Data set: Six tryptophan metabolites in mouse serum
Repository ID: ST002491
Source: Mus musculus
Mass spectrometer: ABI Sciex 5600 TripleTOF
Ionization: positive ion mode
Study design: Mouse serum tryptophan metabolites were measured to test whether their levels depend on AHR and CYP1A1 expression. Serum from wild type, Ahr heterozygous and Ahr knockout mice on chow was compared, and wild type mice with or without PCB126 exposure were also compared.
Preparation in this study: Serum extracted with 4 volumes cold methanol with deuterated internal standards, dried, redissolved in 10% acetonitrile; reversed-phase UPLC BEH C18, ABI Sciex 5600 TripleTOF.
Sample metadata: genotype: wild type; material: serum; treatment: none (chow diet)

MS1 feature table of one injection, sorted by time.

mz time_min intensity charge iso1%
935.4614 10.49 8.6e2 - -
967.2692 10.49 8.2e2 - -
978.6774 10.49 7.9e2 - -
975.9105 10.49 7.9e2 3 238
295.1515 10.49 7.5e2 - -
980.4660 10.49 7.2e2 - -
978.1379 10.49 6.9e2 - -
977.9083 10.49 6.8e2 1 83
960.9151 10.49 5.2e2 - -
978.5802 10.49 5.1e2 3 109
978.4780 10.49 4.6e2 3 128
877.4274 10.49 4.5e2 - -
971.9238 10.49 4.2e2 - -
958.4647 10.49 4.0e2 - -
984.2423 10.49 3.5e2 - -
982.0090 10.49 3.0e2 - -
876.3258 10.49 2.7e2 - -
361.1857 10.53 1.3e3 - -
384.1711 10.53 1.0e3 - -
950.9069 10.53 7.8e2 - -
236.1622 10.53 5.5e2 - -
966.3667 10.53 4.2e2 - -
985.9010 10.53 3.1e2 - -
982.6798 10.53 2.7e2 - -
958.2494 10.53 2.6e2 3 156
987.7998 10.53 2.2e2 - -
974.6917 10.58 1.3e3 - -
968.0318 10.58 1.0e3 - -
975.0215 10.58 8.3e2 - -
974.2429 10.58 8.0e2 3 159
986.6951 10.58 7.8e2 - -
974.1388 10.58 7.8e2 3 117
973.6967 10.58 7.7e2 3 93
874.2259 10.58 6.0e2 - -
874.3295 10.58 4.5e2 - -
986.2611 10.58 4.4e2 - -
877.5221 10.58 4.1e2 - -
983.3575 10.58 2.4e2 - -
874.1291 10.62 8.9e2 - -
971.6991 10.62 5.4e2 - -
